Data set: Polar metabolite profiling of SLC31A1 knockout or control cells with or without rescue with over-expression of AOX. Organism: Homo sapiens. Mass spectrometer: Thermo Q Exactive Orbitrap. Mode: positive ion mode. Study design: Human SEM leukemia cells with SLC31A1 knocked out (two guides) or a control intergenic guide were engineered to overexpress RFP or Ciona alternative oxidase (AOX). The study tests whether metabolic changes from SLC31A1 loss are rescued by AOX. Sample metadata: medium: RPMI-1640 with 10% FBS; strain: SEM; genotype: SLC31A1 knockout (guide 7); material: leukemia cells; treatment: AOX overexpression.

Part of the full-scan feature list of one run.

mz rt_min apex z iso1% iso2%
268.129 2.81 3.1e5 - - -
134.081 2.81 1.6e5 - - -
278.074 2.81 1.3e5 - - -
166.104 2.81 1.0e5 - - -
475.073 2.81 8.9e4 - - -
229.154 2.81 8.5e4 - - -
166.088 2.81 7.3e4 - - -
168.104 2.81 5.2e4 - - -
812.539 2.81 5.0e4 - - -
782.597 2.81 4.4e4 - - -
208.154 2.83 2.0e5 - - -
273.060 2.83 1.6e5 - - -
166.090 2.83 1.4e5 - - -
281.113 2.83 1.2e5 - - -
141.055 2.83 8.8e4 - - -
906.599 2.83 6.3e4 - - -
627.529 2.83 6.1e4 - - -
419.015 2.83 5.3e4 - - -
449.111 2.83 4.5e4 - - -
197.092 2.86 2.4e5 - - -
183.113 2.86 7.8e4 - - -
351.165 2.86 6.5e4 - - -
870.988 2.86 5.6e4 - - -
360.180 2.86 5.2e4 - - -
90.091 2.86 4.7e4 - - -
154.050 2.86 4.4e4 - - -
324.064 2.88 6.9e4 - - -
340.112 2.91 2.8e5 - - -
170.117 2.91 2.3e5 - - -
442.036 2.91 1.2e5 - - -
280.128 2.91 1.1e5 - - -
188.128 2.91 9.5e4 - - -
305.302 2.91 9.0e4 - - -
731.536 2.91 4.6e4 - - -
81.394 2.91 4.3e4 - - -
141.066 2.93 3.6e5 - - -
434.311 2.93 2.7e5 - - -
271.092 2.93 2.4e5 - - -
188.092 2.93 2.1e5 - - -
87.399 2.93 1.0e5 - - -
170.092 2.93 9.3e4 - - -
128.071 2.93 8.8e4 - - -
455.086 2.93 7.9e4 - - -
445.108 2.93 6.5e4 - - -
258.097 2.93 5.5e4 - - -
298.139 2.93 5.4e4 - - -
164.082 2.93 5.1e4 - - -
704.517 2.93 4.7e4 - - -
264.107 2.93 4.3e4 - - -
498.879 2.96 1.6e5 - - -
142.123 2.96 7.9e4 - - -
771.563 2.96 6.3e4 - - -
105.033 2.96 6.1e4 - - -
771.601 2.96 5.6e4 - - -
243.134 2.96 4.8e4 - - -
751.537 2.96 4.3e4 - - -
239.102 2.98 2.7e5 - - -
218.102 2.98 1.6e5 - - -
198.076 2.98 1.2e5 - - -
253.082 2.98 1.1e5 - - -
172.116 2.98 8.5e4 - - -
259.129 2.98 8.0e4 - - -
192.087 2.98 7.4e4 - - -
268.093 2.98 6.6e4 - - -
475.011 2.98 5.7e4 - - -
154.044 2.98 5.3e4 - - -
104.071 3.01 3.0e5 - - -
243.112 3.01 1.7e5 - - -
311.185 3.01 1.6e5 - - -
182.092 3.01 7.5e4 - - -
626.009 3.01 7.0e4 - - -
136.087 3.03 2.3e5 - - -
170.045 3.03 1.7e5 - - -
287.123 3.03 1.5e5 - - -
140.071 3.03 1.1e5 - - -
187.071 3.03 6.9e4 - - -
185.044 3.03 5.5e4 - - -
194.092 3.03 5.1e4 - - -
166.107 3.03 4.8e4 - - -
224.103 3.03 4.2e4 - - -
200.092 3.06 1.1e5 - - -
246.170 3.06 7.5e4 - - -
166.154 3.06 6.5e4 - - -
162.076 3.08 2.9e5 - - -
910.845 3.08 2.4e5 1 33 39
211.071 3.08 1.2e5 - - -
194.118 3.08 1.0e5 - - -
906.891 3.08 9.5e4 1 85 -
131.060 3.08 8.4e4 - - -
97.076 3.08 5.8e4 - - -
327.118 3.11 3.1e5 - - -
271.045 3.11 2.9e5 - - -
279.058 3.11 2.3e5 - - -
269.113 3.11 1.7e5 - - -
894.845 3.11 1.6e5 1 56 43
303.070 3.11 1.5e5 - - -
199.108 3.11 1.0e5 - - -
667.007 3.11 7.5e4 - - -
294.108 3.11 7.4e4 - - -
224.055 3.11 6.1e4 - - -
